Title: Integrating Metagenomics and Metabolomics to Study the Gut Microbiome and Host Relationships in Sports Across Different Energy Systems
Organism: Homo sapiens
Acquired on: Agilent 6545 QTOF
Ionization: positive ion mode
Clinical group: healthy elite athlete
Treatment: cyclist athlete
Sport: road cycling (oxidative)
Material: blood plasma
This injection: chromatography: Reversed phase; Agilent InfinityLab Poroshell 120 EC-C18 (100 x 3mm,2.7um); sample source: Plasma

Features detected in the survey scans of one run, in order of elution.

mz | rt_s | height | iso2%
332.349 | 729 | 1.3e3 | -
78.997 | 730 | 3.1e3 | -
530.325 | 731 | 5.1e3 | -
163.075 | 732 | 5.7e3 | -
299.162 | 732 | 4.8e3 | -
421.233 | 732 | 4.7e3 | -
398.364 | 732 | 4.3e3 | -
445.295 | 732 | 4.0e3 | -
365.136 | 732 | 2.1e3 | -
102.091 | 732 | 2.0e3 | -
511.400 | 732 | 1.8e3 | -
307.312 | 732 | 1.5e3 | -
77.039 | 733 | 2.0e3 | -
746.603 | 733 | 1.4e3 | -
75.954 | 734 | 1.2e3 | -
599.245 | 734 | 1.2e3 | -
416.373 | 735 | 2.6e3 | -
594.354 | 735 | 2.1e3 | -
394.330 | 735 | 1.7e3 | -
140.950 | 735 | 1.3e3 | -
417.377 | 735 | 1.3e3 | -
532.338 | 736 | 8.3e3 | -
632.262 | 736 | 1.5e3 | -
105.070 | 738 | 1.5e3 | -
414.359 | 739 | 5.3e3 | -
358.369 | 739 | 3.7e3 | -
69.070 | 739 | 1.5e3 | -
90.947 | 740 | 2.7e3 | -
385.379 | 740 | 2.6e3 | -
219.175 | 740 | 1.8e3 | -
458.348 | 740 | 1.7e3 | -
566.402 | 741 | 1.8e3 | -
324.326 | 741 | 1.3e3 | -
355.285 | 741 | 1.3e3 | -
114.091 | 741 | 1.2e3 | -
122.054 | 742 | 1.5e3 | -
395.277 | 742 | 1.4e3 | -
101.060 | 743 | 6.9e3 | -
111.044 | 743 | 6.8e3 | -
281.173 | 743 | 4.7e3 | -
369.385 | 743 | 4.3e3 | -
129.054 | 743 | 3.0e3 | -
83.049 | 743 | 2.6e3 | -
544.388 | 743 | 2.1e3 | -
440.410 | 743 | 2.0e3 | -
323.165 | 743 | 1.8e3 | -
55.055 | 743 | 1.2e3 | -
464.315 | 744 | 4.2e3 | -
271.264 | 744 | 3.4e3 | -
118.967 | 744 | 2.1e3 | -
770.569 | 744 | 1.2e3 | -
522.876 | 745 | 2.7e3 | -
548.312 | 746 | 3.7e3 | -
530.360 | 746 | 3.7e3 | -
360.363 | 746 | 2.3e3 | -
392.315 | 746 | 1.2e3 | -
500.361 | 747 | 4.3e3 | -
491.849 | 747 | 2.7e3 | -
807.574 | 747 | 2.7e3 | -
632.263 | 747 | 2.5e3 | -
297.082 | 747 | 2.4e3 | -
552.326 | 747 | 1.6e3 | -
814.625 | 747 | 1.2e3 | -
513.860 | 747 | 1.2e3 | -
223.064 | 748 | 7.7e3 | -
570.354 | 748 | 4.0e3 | -
259.112 | 748 | 3.2e3 | -
165.055 | 748 | 1.2e3 | -
809.652 | 748 | 1.2e3 | -
478.348 | 749 | 5.7e3 | -
506.362 | 749 | 5.7e3 | -
469.834 | 749 | 2.6e3 | -
572.452 | 749 | 1.9e3 | -
271.319 | 749 | 1.5e3 | -
906.491 | 749 | 1.2e3 | -
456.335 | 750 | 3.4e3 | -
71.940 | 750 | 2.8e3 | -
447.310 | 750 | 1.8e3 | -
140.068 | 750 | 1.3e3 | -
447.822 | 751 | 3.5e3 | -
894.638 | 751 | 1.7e3 | -
465.172 | 751 | 1.2e3 | -
425.809 | 752 | 4.0e3 | -
850.611 | 752 | 4.0e3 | -
117.935 | 752 | 1.8e3 | -
796.583 | 752 | 1.3e3 | -
149.045 | 753 | 7.0e3 | -
319.285 | 753 | 4.1e3 | -
548.335 | 753 | 3.5e3 | -
434.320 | 753 | 2.7e3 | -
459.179 | 753 | 2.6e3 | -
149.059 | 753 | 2.5e3 | -
421.224 | 753 | 2.5e3 | -
273.185 | 753 | 2.3e3 | -
158.155 | 753 | 1.8e3 | -
149.070 | 753 | 1.3e3 | -
371.102 | 754 | 8.4e3 | 23
297.083 | 754 | 6.1e3 | -
411.094 | 754 | 4.7e3 | -
207.033 | 754 | 4.6e3 | -
